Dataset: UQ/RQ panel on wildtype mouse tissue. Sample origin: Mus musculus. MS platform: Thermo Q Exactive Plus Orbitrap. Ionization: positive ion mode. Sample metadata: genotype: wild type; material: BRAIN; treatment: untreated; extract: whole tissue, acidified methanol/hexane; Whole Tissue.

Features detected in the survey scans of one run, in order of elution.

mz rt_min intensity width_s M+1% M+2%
848.554 2.02 3.7e4 1 58 -
817.559 2.02 2.7e4 1 - -
823.544 2.02 2.4e4 1 - -
773.578 2.02 3.6e4 3 - -
669.420 2.02 2.7e4 3 48 -
748.595 2.02 8.3e4 1 - -
882.761 2.02 5.7e4 14 - -
816.698 2.03 5.2e4 2 - -
873.779 2.03 2.9e4 14 - -
735.847 2.03 2.7e4 2 - -
848.560 2.03 4.1e4 1 - -
863.520 2.03 2.7e4 1 - -
892.514 2.04 2.9e4 18 - -
823.552 2.04 2.4e4 4 - -
784.044 2.04 2.5e4 6 - -
881.760 2.04 8.7e4 17 - -
848.549 2.04 4.2e4 1 - -
839.557 2.04 8.9e4 3 - -
850.564 2.04 5.2e4 3 - -
820.582 2.05 4.5e4 2 - -
748.582 2.05 7.6e4 2 - -
889.577 2.05 3.9e4 3 - -
846.539 2.05 3.1e4 3 - -
851.541 2.05 2.8e4 2 - -
839.531 2.06 8.4e4 1 - -
760.359 2.06 7.3e4 3 - -
823.543 2.06 2.5e4 3 - -
632.635 2.06 4.5e4 4 - -
734.785 2.06 3.8e4 16 - -
886.786 2.06 2.8e4 18 - -
858.763 2.06 5.4e4 1 - -
853.728 2.06 5.4e4 14 - -
842.571 2.06 3.6e4 5 - -
901.801 2.06 3.0e4 10 89 -
845.547 2.07 4.4e4 2 - -
830.732 2.07 3.2e4 14 - -
824.556 2.07 2.9e4 1 - -
896.770 2.07 2.8e4 15 - -
643.528 2.07 2.8e4 10 - -
919.542 2.07 2.8e4 6 - -
858.741 2.07 7.9e4 3 - -
600.511 2.07 4.4e4 5 - -
848.770 2.07 4.0e4 13 - -
839.643 2.07 3.1e4 1 - -
641.366 2.07 7.5e4 16 37 -
685.389 2.07 7.0e4 12 - -
829.726 2.07 5.6e4 18 - -
884.778 2.07 4.9e4 14 - -
875.789 2.07 4.4e4 3 - -
625.396 2.07 3.4e4 3 - -
713.445 2.07 3.1e4 2 - -
773.441 2.07 2.8e4 2 - -
748.582 2.07 7.2e4 1 - -
828.546 2.07 5.1e4 6 - -
879.736 2.07 4.4e4 7 - -
886.539 2.08 4.2e4 3 - -
912.539 2.08 2.6e4 2 - -
797.588 2.08 7.1e4 18 - -
630.631 2.08 5.5e4 14 46 -
859.755 2.08 3.7e4 1 - -
889.570 2.08 3.5e4 2 - -
669.426 2.08 2.6e4 3 - -
845.539 2.08 4.8e4 11 - -
880.747 2.08 2.8e4 15 - -
886.547 2.08 4.6e4 2 - -
772.592 2.09 8.3e4 2 - -
603.414 2.09 8.6e4 3 45 -
647.439 2.09 7.2e4 2 47 -
607.389 2.09 6.0e4 1 26 -
847.628 2.09 4.7e4 2 - -
906.595 2.09 3.7e4 39 - -
839.557 2.10 8.7e4 9 - -
886.531 2.10 4.4e4 1 - -
761.819 2.10 3.7e4 14 - -
851.540 2.10 2.4e4 1 - -
816.561 2.10 6.4e4 12 - -
822.546 2.10 4.8e4 20 - -
767.052 2.10 3.7e4 1 - -
740.525 2.10 3.7e4 20 - -
852.503 2.10 3.3e4 8 - -
773.595 2.10 3.4e4 1 - -
734.353 2.10 6.2e4 20 - -
829.554 2.10 3.7e4 9 - -
684.203 2.10 2.7e4 3 - -
900.557 2.10 2.5e4 1 - -
724.527 2.11 8.4e4 72 - -
760.216 2.11 4.8e4 6 59 -
918.545 2.11 4.6e4 4 - -
738.573 2.11 3.3e4 10 - -
875.500 2.11 2.9e4 29 - -
820.586 2.11 4.5e4 1 - -
880.514 2.11 4.3e4 2 - -
868.522 2.11 2.5e4 1 - -
805.561 2.11 3.8e4 15 - -
872.557 2.11 3.1e4 9 - -
775.558 2.11 8.3e4 1 - -
850.563 2.11 7.4e4 18 - -
767.546 2.11 4.9e4 43 - -
894.555 2.11 2.5e4 3 - -
761.359 2.11 5.6e4 82 - -
839.643 2.11 4.3e4 4 - -
830.559 2.11 4.1e4 8 - -
773.570 2.11 3.4e4 2 - -
742.552 2.11 2.5e4 2 - -
860.621 2.12 9.5e4 28 - -
817.561 2.12 3.5e4 3 - -
849.554 2.12 3.2e4 2 - -
612.539 2.12 2.9e4 8 - -
874.495 2.12 4.3e4 18 - -
892.519 2.12 3.0e4 5 - -
823.548 2.12 2.6e4 4 - -
760.877 2.12 9.8e4 1 - -
772.580 2.12 8.3e4 11 - -
734.787 2.12 3.7e4 2 - -
862.523 2.12 3.4e4 9 - -
748.598 2.12 9.0e4 3 - -
814.543 2.12 8.9e4 5 - -
816.568 2.12 6.1e4 3 - -
848.556 2.12 4.5e4 4 - -
685.390 2.12 2.4e4 1 - -
828.563 2.13 6.2e4 8 - -
851.548 2.13 3.2e4 3 - -
630.620 2.13 3.1e4 9 - -
824.549 2.13 3.1e4 3 - -
735.303 2.13 3.0e4 15 - -
861.625 2.13 5.7e4 12 - -
820.536 2.13 3.6e4 1 - -
877.549 2.13 3.2e4 12 - -
872.764 2.13 3.9e4 1 - -
874.502 2.13 3.0e4 3 - -
902.562 2.14 2.9e4 10 - -
880.517 2.14 3.8e4 1 - -
820.584 2.14 3.4e4 1 - -
748.581 2.14 7.9e4 1 - -
818.533 2.15 4.8e4 3 - -
816.556 2.15 5.5e4 1 - -
748.594 2.16 6.9e4 1 - -
708.496 2.16 4.0e4 3 - -
817.569 2.17 3.2e4 1 - -
760.810 2.17 6.0e4 3 - -
872.764 2.18 3.3e4 4 - -
817.567 2.18 3.0e4 1 - -
773.577 2.19 2.7e4 4 - -
733.596 2.19 9.5e4 1 - -
749.546 2.19 2.8e4 3 - -
748.596 2.20 7.0e4 2 - -
820.582 2.21 3.8e4 1 - -
821.568 2.21 2.4e4 1 - -
842.560 2.21 2.9e4 2 - -
818.516 2.22 4.1e4 3 - -
828.554 2.22 4.0e4 2 - -
814.541 2.22 7.5e4 2 - -
760.958 2.23 3.2e4 1 - -
772.592 2.23 6.8e4 3 - -
685.394 2.23 2.8e4 2 - -
873.646 2.23 3.4e4 1 - -
830.555 2.23 3.1e4 5 - -
912.540 2.24 2.5e4 8 - -
886.542 2.24 4.1e4 15 - -
862.522 2.24 2.8e4 4 88 -
748.596 2.24 7.1e4 1 - -
902.547 2.24 2.5e4 3 - -
858.742 2.25 4.4e4 1 - -
823.540 2.25 2.5e4 3 - -
814.518 2.25 8.9e4 4 - -
600.511 2.25 3.8e4 1 - -
880.511 2.26 3.7e4 1 - -
845.541 2.26 3.7e4 1 - -
847.627 2.26 3.1e4 5 - -
820.585 2.26 3.9e4 2 - -
848.561 2.27 3.4e4 1 - -
600.505 2.27 3.3e4 10 - -
874.643 2.27 2.5e4 8 - -
845.535 2.27 4.9e4 9 - -
862.499 2.28 3.5e4 1 - -
773.572 2.28 2.9e4 3 - -
733.602 2.28 9.5e4 4 - -
686.397 2.28 3.0e4 4 - -
772.588 2.29 6.9e4 2 - -
925.512 2.29 2.4e4 3 - -
775.553 2.29 6.7e4 1 - -
761.213 2.29 2.4e4 5 - -
818.525 2.30 4.4e4 3 - -
862.523 2.30 3.5e4 2 - -
805.563 2.30 3.0e4 3 - -
823.547 2.30 2.7e4 3 - -
641.366 2.30 8.2e4 5 37 -
773.444 2.30 3.6e4 3 - -
846.536 2.30 2.8e4 9 - -
685.389 2.30 8.5e4 6 - -
669.420 2.30 4.0e4 7 - -
862.502 2.31 3.4e4 2 - -
773.944 2.31 3.1e4 3 - -
816.708 2.31 6.5e4 53 - -
886.552 2.31 3.6e4 1 - -
872.556 2.31 3.3e4 8 - -
868.536 2.31 2.5e4 2 - -
918.555 2.32 4.1e4 1 - -
839.532 2.32 8.8e4 2 - -
816.562 2.32 5.7e4 8 63 -
